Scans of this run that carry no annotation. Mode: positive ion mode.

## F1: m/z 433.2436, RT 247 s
227.1277 100
245.1368 100
171.0987 37
415.2305 27
125.0969 26
189.1119 25
246.1402 25
397.2262 24
83.0874 18
228.1309 17
431.2494 15
377.2254 12
417.2375 12
181.0464 11
431.1884 9
333.1643 9
85.0410 9
209.0943 8
291.1549 8
97.0997 8
247.1384 8
398.2291 7
426.2388 7
142.1339 7
150.0688 7
227.0919 7
414.2275 6
271.1386 6

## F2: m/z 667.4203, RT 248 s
667.4230 100
355.1145 22
665.3450 21
281.1095 11
629.3292 11
176.0422 11
295.0960 10
442.7357 10
544.5876 10
304.0717 9
387.1906 9
665.4044 9
572.2068 9
239.1050 9
475.2579 9
497.1445 9
665.2810 9
383.1627 8
442.1954 8
467.2077 8
207.1401 8
94.0670 7
313.1636 7
409.2272 7
453.2718 7
565.1649 7
665.8190 7
81.0699 7

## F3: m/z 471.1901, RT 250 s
471.1928 100
301.0900 43
245.0696 29
263.0776 26
468.2639 25
259.0929 22
451.2691 21
313.0695 17
233.1599 15
227.0580 15
167.0493 14
433.2534 14
159.1179 14
246.0713 14
469.2465 14
165.1234 13
124.1200 13
209.0445 13
435.2689 13
337.1296 12
418.1647 12
250.9102 11
245.0966 11
402.9265 11
414.2318 11
189.0328 11
469.1210 11
83.0517 10

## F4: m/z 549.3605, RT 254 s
549.3611 100
184.0778 8
547.3492 6
547.3037 6
335.1805 5
209.0803 4
389.2416 3
407.2061 3
547.2179 3
207.1411 3
511.3150 3
265.1399 3
334.1667 3
219.9366 2
447.2011 2
193.1107 2
293.0104 2
501.1711 2
286.1929 2
311.1558 2
321.1254 2
267.1302 2
268.9830 2
486.1418 2
531.3552 2
152.0627 2
346.1584 2
348.1294 2

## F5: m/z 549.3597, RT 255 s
549.3598 100
547.3685 8
547.2945 6
407.2005 3
405.3815 3
491.3052 3
332.2317 2
516.2908 2
382.0761 2
153.0630 2
531.2209 2
244.0811 2
541.8378 2
384.1952 2
547.2479 2
329.1778 2
149.0613 2
223.0953 2
359.1442 2
359.2884 2
364.1414 2
269.1458 2
323.1288 2
333.2161 2
447.2894 2
493.3274 2
164.0780 2
245.0758 2

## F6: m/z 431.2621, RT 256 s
431.2629 100
227.1215 8
315.1513 7
371.2430 7
293.1406 6
163.0574 6
134.0697 5
123.0439 5
85.0295 5
143.0017 5
385.1869 5
303.1937 5
385.0873 5
231.1076 4
235.1044 4
371.2176 4
397.1714 4
245.1388 4
259.1498 4
302.0415 4
317.1644 4
397.2071 4
173.1190 4
240.1419 4
253.0836 4
201.0873 4
228.1134 4
334.1529 4

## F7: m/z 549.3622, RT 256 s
549.3619 100
547.2836 10
547.3588 10
547.3234 9
547.2553 5
349.1889 5
184.0713 4
283.1629 3
410.2577 2
271.1182 2
368.2640 2
530.2881 2
294.1255 2
377.2279 2
167.1108 2
273.1520 2
93.0677 2
333.2038 2
198.0910 2
447.2434 2
415.6786 2
458.2784 2
531.3167 2
251.1589 2
533.3082 2
546.4075 2
293.1392 2
547.8375 2

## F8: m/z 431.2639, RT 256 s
431.2623 100
429.2772 8
395.2789 8
429.2472 7
155.1012 7
259.1331 6
429.3233 6
415.2360 5
227.1832 5
227.1259 5
218.1601 5
310.1252 5
376.2196 5
131.0498 5
389.1939 5
151.0696 5
202.0927 5
241.1534 5
174.0822 4
184.0313 4
223.1463 4
290.1452 4
190.0585 4
245.1345 4
312.1149 4
121.0990 4
219.0460 4
299.0943 4

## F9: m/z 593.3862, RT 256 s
593.3907 100
591.3123 22
590.3306 10
590.3908 10
321.1724 9
591.3731 7
591.4113 7
338.2053 6
227.1272 6
307.1877 5
135.0989 5
351.2111 5
369.2540 5
324.2049 5
559.3243 4
97.1070 4
519.3009 4
537.2841 4
99.0454 4
144.0888 4
153.0792 4
325.1434 4
155.0424 4
175.1386 4
216.0466 4
425.2064 4
195.0730 4
321.2041 4

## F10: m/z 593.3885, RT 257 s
593.3853 100
591.3167 13
591.3524 8
591.3806 6
297.1809 5
590.3223 4
351.2264 3
389.1806 3
437.2545 3
394.1088 3
572.3396 3
181.1324 3
251.1220 3
489.3022 3
551.9791 3
591.2278 3
556.3568 3
325.1098 3
273.1518 2
372.1560 2
377.1913 2
401.2225 2
450.2286 2
459.6661 2
537.3333 2
590.3865 2
355.7281 2
578.2898 2

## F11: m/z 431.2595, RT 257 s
431.2583 100
429.2371 15
389.2244 14
320.1327 9
395.2543 8
156.0092 8
171.0711 7
192.1475 7
197.1160 7
275.1537 7
401.1642 7
145.0848 7
293.1706 7
367.1183 7
145.1039 6
289.1037 6
98.0327 6
100.0860 6
151.0451 6
163.0724 6
281.1947 6
85.0604 6
333.1649 6
429.2037 6
147.0509 6
173.1049 6
218.0882 6
245.1322 6

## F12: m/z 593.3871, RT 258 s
593.3864 100
591.3283 13
591.2752 7
240.1525 6
227.1236 5
590.3587 4
478.8387 4
575.3486 4
437.2528 4
467.2439 4
590.4117 4
477.2284 3
116.0724 3
182.1083 3
401.1532 3
445.1495 3
519.2891 3
191.1146 3
347.1882 3
590.3185 3
289.1353 3
298.1525 3
346.1424 3
385.2350 3
402.1588 3
230.1247 3
365.1810 3
491.3052 3

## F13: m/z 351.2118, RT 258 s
351.2147 100
349.1991 30
333.2038 9
99.0428 6
245.1527 6
325.7095 6
165.1252 5
273.1098 5
257.1265 5
307.1803 5
334.7246 5
185.1344 5
248.1321 5
331.1859 5
244.0808 5
167.1140 4
248.0942 4
254.9247 4
313.2136 4
320.3610 4
327.8840 4
331.1466 4
332.1790 4
105.0688 4
191.0863 4
202.0990 4
217.1621 4
112.0742 4

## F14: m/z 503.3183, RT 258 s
503.3141 100
501.2848 25
501.2528 8
113.0614 8
168.0755 8
373.2313 8
175.1141 7
446.2360 7
85.0306 6
150.1347 6
171.1326 6
97.1043 6
198.1828 6
247.1265 6
407.2001 6
281.1370 6
408.2577 6
485.2787 6
121.0179 6
135.0824 6
181.1285 6
306.2470 6
402.1749 6
500.3106 6
179.1022 6
189.1070 6
501.7914 6
275.1289 5

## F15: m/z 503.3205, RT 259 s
503.3191 100
501.2916 8
277.1411 6
487.2820 5
109.0668 5
249.1044 5
293.1346 5
501.7729 5
313.1633 5
228.1332 4
252.1702 4
251.1249 4
483.2785 4
291.1516 4
489.2631 4
126.0555 4
177.1226 4
223.7913 4
123.0807 4
309.0282 4
341.1202 4
342.2682 4
485.2920 4
115.0738 3
133.0660 3
225.1092 3
284.0651 3
474.3220 3

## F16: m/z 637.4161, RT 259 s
637.4127 100
635.3759 13
635.3341 12
635.2964 7
402.1543 7
167.0709 6
277.1077 6
634.3668 6
245.0698 6
619.3984 6
296.1132 5
425.1511 5
352.1850 5
560.3115 5
135.0822 5
411.2337 5
465.3211 5
537.2383 5
322.2209 5
368.7635 5
591.2749 5
617.3757 5
627.3307 5
253.1319 4
263.0761 4
267.0155 4
387.2387 4
542.6863 4

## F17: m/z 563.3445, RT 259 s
563.3480 100
561.3433 66
561.3058 40
296.1217 17
363.2106 16
505.3103 15
333.1570 15
449.2943 15
316.1381 14
353.2322 13
374.2273 13
364.1862 12
466.2499 12
138.0948 11
486.1902 11
172.1053 11
336.2009 11
445.1595 11
559.6014 11
99.0436 10
197.1275 10
423.2480 10
334.1785 10
411.1749 10
220.0337 10
320.1063 10
254.1230 9
291.1525 9

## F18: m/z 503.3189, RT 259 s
503.3158 100
501.2758 10
327.1899 5
197.1019 4
316.1205 3
289.1289 3
343.1783 3
436.1279 3
252.0796 3
254.1452 3
309.1376 3
314.0676 3
267.0959 2
99.0468 2
381.1711 2
500.2280 2
254.1989 2
267.1398 2
217.1735 2
221.1197 2
291.1533 2
394.1320 2
408.4167 2
500.3383 2
501.1249 2
132.0814 2
167.1062 2
207.1476 2

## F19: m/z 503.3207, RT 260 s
503.3174 100
501.2845 15
334.1265 5
223.1367 4
209.1386 4
485.2779 4
500.7715 4
269.1464 4
404.2671 4
321.2055 4
195.1005 3
439.3187 3
449.2719 3
165.0910 3
220.1035 3
467.3024 3
147.0475 3
246.1416 3
394.3030 3
331.1585 3
484.4374 3
492.7409 3
139.1041 3
213.1217 3
340.9788 3
387.1740 3
465.3606 3
227.1165 3

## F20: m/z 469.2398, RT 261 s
469.2385 100
467.2441 41
432.2538 21
467.3015 19
267.1564 16
466.2662 16
381.1571 13
165.0904 13
181.0895 11
395.2698 11
340.2452 11
451.3171 11
291.1818 11
296.1949 10
141.0512 10
123.0385 10
133.0635 10
275.1395 10
393.2285 10
421.2298 10
435.2744 10
122.0867 9
207.1509 9
223.1781 9
243.1420 9
307.1992 9
367.4350 9
83.0512 8

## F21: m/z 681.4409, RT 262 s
681.4428 100
678.3887 23
679.3414 22
314.0967 11
335.1805 11
335.1140 10
678.2881 10
679.3973 10
319.1337 9
187.0499 8
355.2432 8
137.0615 8
225.1091 8
323.2358 8
352.1972 8
371.1748 8
429.7168 8
121.0619 8
286.0884 8
350.0852 8
570.2775 8
122.0662 7
138.0988 7
189.0771 7
193.1570 7
322.1974 7
337.1982 7
659.3760 7

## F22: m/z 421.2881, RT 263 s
421.2908 100
419.2407 31
419.2797 26
419.2062 12
403.2825 7
243.1683 6
404.2831 5
377.9965 5
245.1350 5
207.1400 5
419.1712 5
193.0823 5
123.1163 4
204.1572 4
351.1505 4
396.0886 4
321.1746 4
187.0944 4
219.0345 4
339.1345 4
392.1497 4
119.0882 4
226.0629 4
280.1243 4
203.1639 4
235.1088 4
392.2233 4
401.1367 4

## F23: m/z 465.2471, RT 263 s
465.2438 100
463.2990 29
249.1077 18
429.2622 17
417.1447 15
146.0167 12
181.1192 12
389.1976 11
245.1464 11
445.3014 11
142.0896 10
157.0178 10
333.2005 10
109.0774 9
209.1299 9
313.1180 9
402.2666 9
459.2107 9
188.1130 9
205.1131 9
211.1522 9
415.1512 9
426.2811 9
457.2029 9
281.1193 9
145.0461 8
405.7674 8
319.0532 8

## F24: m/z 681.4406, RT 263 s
681.4392 100
679.3256 18
679.3985 17
678.3743 15
165.0788 14
331.1711 11
491.7900 10
397.0415 10
645.2844 10
170.0660 10
215.1416 10
312.0954 10
89.0597 9
290.0887 9
347.0355 9
421.1889 9
433.1259 9
517.2938 9
590.0579 9
612.3668 9
335.0448 9
335.2219 9
338.1816 9
371.6686 9
151.1124 8
281.1406 8
366.1519 8
495.2321 8

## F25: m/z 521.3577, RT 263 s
519.3281 100
519.2902 61
519.2493 31
518.3000 21
461.2762 20
207.0918 17
201.1242 15
505.3522 14
505.2761 13
251.1223 11
518.7072 11
204.1436 11
327.1182 11
360.1422 11
510.8135 11
168.1443 10
239.1081 10
262.1375 10
101.0623 10
161.0965 10
459.6940 10
133.0865 10
259.0969 10
263.1603 10
357.2192 10
177.0476 9
322.1701 9
161.0567 9

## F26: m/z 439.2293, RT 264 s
439.2301 100
139.1135 19
436.2704 16
437.2508 15
437.2084 14
312.1300 14
246.1452 13
108.0462 12
285.0137 11
279.1777 9
282.1510 8
81.0694 8
390.1025 8
342.1496 8
247.0800 8
159.1091 7
241.1414 7
109.1015 7
125.0676 7
179.1030 7
193.1254 7
209.1292 6
328.1533 6
336.1558 6
147.0650 6
196.0835 6
224.0969 6
132.0806 6

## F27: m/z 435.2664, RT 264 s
435.2711 100
433.2554 38
245.1338 9
123.1149 7
131.0487 7
127.0963 6
419.2323 6
432.7494 6
394.0083 6
246.1828 5
91.0569 5
418.9908 5
290.0630 5
124.1140 5
127.0799 5
389.2371 5
249.1384 4
211.1077 4
364.6891 4
234.1675 4
249.0229 4
323.7787 4
85.0649 4
197.0507 4
250.1548 4
291.1542 4
184.0714 4
201.1258 4

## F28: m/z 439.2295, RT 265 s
439.2278 100
312.1220 13
437.2145 12
437.2542 10
437.2868 10
151.1147 9
285.0206 8
280.1502 8
130.0183 7
344.1652 7
133.1048 7
246.1483 7
247.1457 7
437.3440 7
157.1238 7
294.1141 6
313.1329 6
394.2015 6
151.0687 6
436.2773 6
311.0276 6
124.0656 5
298.1669 5
283.0720 5
401.2592 5
436.7101 5
101.0611 5
250.1591 5

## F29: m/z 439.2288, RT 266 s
439.2313 100
312.1271 16
437.2577 7
437.2325 7
273.1718 7
436.2780 6
264.1627 5
294.1144 4
255.1301 4
135.1144 4
161.0442 4
285.0137 4
231.1389 4
169.0868 4
245.0828 3
310.1186 3
193.0162 3
266.1241 3
423.2632 3
274.1376 3
397.1200 3
334.2120 3
371.1045 3
383.1437 3
405.2862 3
425.1199 3
136.0790 3
361.1728 3

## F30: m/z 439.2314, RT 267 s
439.2297 100
312.1286 16
294.1178 12
423.1246 10
437.2818 9
437.2524 9
201.1448 5
225.1509 5
123.1180 5
297.1631 4
125.0590 4
211.0947 4
163.1065 4
425.1129 4
251.1285 3
122.1030 3
423.2363 3
133.0990 3
236.1295 3
271.1875 3
436.2238 3
163.0656 3
259.0670 3
356.1300 3
139.1093 3
313.1335 3
419.2667 3
143.0832 3

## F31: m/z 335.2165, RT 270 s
335.2190 100
333.2104 12
317.1909 7
281.1509 7
165.0529 6
185.0530 6
303.2990 6
167.0639 6
326.1238 6
333.1727 5
260.1244 5
293.1728 5
189.1669 5
237.0788 5
274.2144 5
237.1327 4
85.1021 4
99.0430 4
135.1078 4
257.0737 4
300.1315 4
149.0959 4
166.9402 4
190.1204 4
211.0698 4
271.1598 4
89.0608 4
319.1894 4

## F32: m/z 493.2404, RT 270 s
493.2434 100
491.2985 24
491.2576 20
473.3743 14
249.1054 14
247.0796 14
99.0452 13
123.0418 13
181.1056 10
465.1363 10
257.1641 10
420.1620 10
477.3286 10
357.2538 9
489.2464 9
409.3510 8
475.7796 8
251.0661 8
417.2635 8
296.2585 8
366.1848 8
436.7246 8
81.0717 7
121.0997 7
191.0775 7
236.0954 7
387.2803 7
212.1272 7

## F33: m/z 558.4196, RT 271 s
175.1305 100
558.4178 69
117.0932 65
233.1722 47
541.4071 42
131.0729 42
227.1234 38
401.2251 36
184.0770 34
143.1042 32
524.3946 30
537.3022 28
155.1063 28
283.1587 27
278.2042 23
101.0937 23
217.1223 23
246.1957 23
537.3629 23
179.1246 22
199.0797 22
543.3088 22
133.0131 21
135.0441 21
387.1716 21
93.0644 21
109.1034 21
187.1082 21

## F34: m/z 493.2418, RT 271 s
493.2447 100
491.2559 39
491.2882 37
249.1105 21
455.3332 19
193.1205 16
125.0570 16
224.1057 15
179.1247 13
231.1756 13
471.0657 13
417.3867 12
141.0802 12
192.0720 12
353.0154 12
189.0504 11
218.0618 11
490.2575 11
291.1930 11
283.1151 10
375.2121 10
149.0955 10
213.0982 10
241.1633 10
301.2023 10
490.3087 10
390.1548 9
430.1398 9

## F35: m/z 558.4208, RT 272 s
558.4252 100
117.0883 52
175.1331 47
541.3901 46
233.1723 35
387.2025 18
542.2230 18
539.3417 17
131.0709 16
289.0923 15
279.1640 14
556.2813 14
209.1522 13
555.2963 13
157.0178 13
335.1852 12
213.1441 12
231.1209 12
540.3417 12
149.1296 11
145.1003 11
240.1195 11
477.0850 11
555.2791 11
288.0861 11
375.2088 11
445.2513 11
406.2607 10

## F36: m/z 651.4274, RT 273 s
651.4325 100
649.3525 13
648.4768 8
649.3961 8
648.3867 5
553.7258 5
631.4367 5
352.2109 5
551.3340 5
331.0908 5
426.2037 4
462.2369 4
633.3310 4
649.2623 4
143.1026 4
159.1141 4
278.1682 4
311.1004 4
618.3934 4
631.3219 4
108.0168 4
326.9435 4
435.2365 4
484.7051 4
81.0708 4
191.1073 4
407.2611 4
434.2456 4

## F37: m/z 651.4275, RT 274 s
651.4305 100
649.3807 17
649.4262 7
648.3569 7
437.7736 6
227.1297 6
335.2195 5
527.7289 5
631.3378 5
295.1634 5
511.2721 5
649.2170 4
151.0647 4
209.1283 4
414.8167 4
631.4477 4
159.1236 4
201.1245 4
291.2168 4
401.9485 4
249.1512 4
309.1707 4
341.1665 4
178.1077 4
411.2062 4
549.3108 4
581.0601 4
278.0586 4

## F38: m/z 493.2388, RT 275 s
493.2386 100
491.3075 14
121.1008 12
490.3211 8
475.2685 7
491.2354 7
305.1354 6
79.0424 6
321.1853 6
168.0782 6
267.1342 5
270.1278 5
111.0777 5
227.1434 5
251.1505 5
393.2185 5
469.7316 5
109.0605 5
289.0223 5
348.1870 5
315.2320 5
187.0657 5
211.1380 5
249.1179 5
365.0877 5
367.1170 5
440.1713 5
490.2693 5

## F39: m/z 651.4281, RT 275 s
651.4271 100
649.3604 15
648.3766 7
305.1243 5
574.2751 5
648.4230 5
271.1908 4
335.1890 4
421.2694 4
440.0606 4
490.2255 4
197.1412 4
331.2323 4
389.2650 4
425.1530 4
425.7482 4
363.1878 3
371.1086 3
326.1684 3
425.2667 3
406.1878 3
593.2070 3
628.4957 3
124.0863 3
377.1842 3
580.3226 3
193.1262 3
226.1169 3

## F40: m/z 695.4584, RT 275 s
695.4547 100
184.0731 11
693.3769 11
676.7100 6
351.2561 6
291.1307 5
517.2667 5
463.2509 5
343.1094 5
191.0607 4
345.1639 4
253.1226 4
346.2229 4
446.1701 4
473.2226 4
415.2046 4
573.1699 4
692.4708 4
254.1809 4
147.0405 4
451.0966 4
465.3032 4
572.9528 4
289.1760 3
397.1369 3
426.2709 3
143.0904 3
262.0555 3

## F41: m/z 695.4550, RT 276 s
695.4569 100
693.4169 14
506.1878 9
692.3231 9
321.2085 8
135.0762 8
359.2249 7
250.1438 7
195.1086 7
152.0446 7
375.0946 6
509.7693 6
639.3366 6
184.0776 6
324.1639 6
693.3151 6
365.2113 5
383.1908 5
655.2260 5
263.1624 5
594.9904 5
169.1376 5
209.1624 5
327.1842 5
358.0810 5
693.3583 5
231.1180 5
350.1801 5

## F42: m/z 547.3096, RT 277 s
545.3480 100
529.3063 34
545.3054 30
245.1301 28
227.1282 23
511.2896 21
199.0933 19
387.2074 18
231.1203 18
355.2045 18
545.2625 17
217.0728 17
249.1427 17
411.2787 17
269.1060 15
226.1245 15
365.1622 15
373.2207 14
517.8131 14
180.0771 13
265.1815 13
375.2512 13
527.3340 13
529.2628 13
228.1271 13
491.3038 13
135.0716 12
335.1954 12

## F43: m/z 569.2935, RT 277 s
569.2948 100
566.3701 27
567.3342 18
381.1887 17
567.2886 13
153.0906 11
123.0375 11
415.2393 11
396.2152 11
403.2062 10
524.1093 8
259.0218 8
466.2909 8
303.0680 8
171.0998 7
416.2094 7
125.0605 7
211.0586 7
287.1582 7
423.2744 7
202.1570 7
282.1046 7
395.2053 7
401.2179 7
126.0999 7
236.1306 7
245.1432 7
247.0967 7

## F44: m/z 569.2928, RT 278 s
569.2935 100
566.3717 35
567.3219 27
567.3563 24
567.2873 15
349.1826 13
99.0413 12
231.1375 12
410.1911 12
184.0731 10
245.1509 10
117.0269 10
251.1382 10
188.1004 10
381.6765 10
122.0632 9
168.0628 9
252.9140 9
318.1739 9
554.2770 9
563.3019 9
159.0710 9
307.1200 9
131.0650 9
195.1415 9
547.2054 9
549.3359 9
250.0511 9

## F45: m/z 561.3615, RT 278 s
561.3606 100
559.3237 23
303.1924 7
83.0488 6
558.2941 6
541.2714 6
123.0773 6
138.1062 5
193.1176 5
269.1542 5
291.1663 5
462.2542 5
487.3268 5
505.3593 5
245.1548 5
361.2003 5
411.2422 5
484.2123 5
542.3702 5
227.1291 4
459.2948 4
559.2217 4
180.0648 4
202.9494 4
357.1959 4
397.2093 4
466.5300 4
502.2354 4

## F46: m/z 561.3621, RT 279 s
561.3566 100
559.3143 13
559.3581 12
227.1228 9
225.1162 7
385.3196 5
507.3693 4
335.2234 4
363.2155 4
428.7168 4
389.2560 4
461.2407 4
559.4379 4
171.1223 4
405.2226 4
459.2385 4
473.1412 4
213.1251 4
407.6961 4
233.1769 4
159.0789 3
169.0917 3
248.0803 3
267.1554 3
347.1287 3
428.1133 3
163.0736 3
133.0634 3

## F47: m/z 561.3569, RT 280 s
561.3574 100
559.3273 12
559.2740 9
558.2642 9
403.2435 8
227.1292 8
349.2019 7
291.2220 7
559.3633 7
545.3497 5
267.1517 5
559.2126 5
125.0944 5
377.2205 5
360.6729 5
541.2942 5
283.1116 4
371.2326 4
385.2321 4
543.3914 4
333.1564 4
558.4314 4
305.1663 4
503.2360 4
518.1315 4
142.0169 4
229.0935 4
411.2260 4

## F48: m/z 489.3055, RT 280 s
489.2998 100
487.2650 14
487.2250 13
487.2904 12
134.0989 8
189.1264 8
162.1355 8
453.3232 8
228.0514 7
183.0564 7
135.0788 7
356.0790 7
183.0835 7
266.9107 7
133.1017 6
312.0716 6
169.1090 6
203.0885 6
207.1248 6
302.1570 6
335.6521 6
338.2367 6
435.2951 6
87.0429 6
332.1906 6
328.2274 5
373.1878 5
473.3601 5

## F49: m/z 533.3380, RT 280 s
184.0713 100
531.2990 67
531.3533 65
518.3299 40
291.1601 30
497.3182 27
519.3305 24
125.0955 23
530.3378 22
171.1216 21
335.2191 21
291.1202 20
504.6626 20
495.0969 19
165.0888 19
515.3250 19
393.2414 18
221.0898 17
531.1505 17
385.2425 16
419.2433 16
323.1241 16
419.0817 16
516.3143 16
531.1911 16
392.1817 15
399.4508 15
331.2199 15

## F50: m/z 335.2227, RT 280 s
335.2179 100
333.1964 15
271.2013 5
205.0862 4
317.2248 4
133.1040 4
184.0962 4
279.2245 3
245.1212 3
281.2227 3
305.1628 3
189.0462 3
176.9816 3
328.1704 3
313.1249 3
326.2133 3
179.0724 3
266.0987 3
251.0749 3
169.0981 3
143.0916 2
154.1318 2
215.1808 2
149.0967 2
95.0839 2
110.0555 2
123.0782 2
147.0881 2

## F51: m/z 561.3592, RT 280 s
561.3554 100
559.3216 15
559.2768 7
387.2355 6
541.2981 6
387.1462 6
445.2476 5
558.3432 5
377.1224 5
414.6518 5
347.2318 5
391.2422 5
450.7182 4
559.2238 4
530.1259 4
547.2936 4
399.2645 4
182.0467 4
465.2726 4
503.2980 4
275.0525 4
293.1302 4
331.1035 4
447.2658 4
153.1152 4
154.0753 4
180.1331 4
515.3483 4
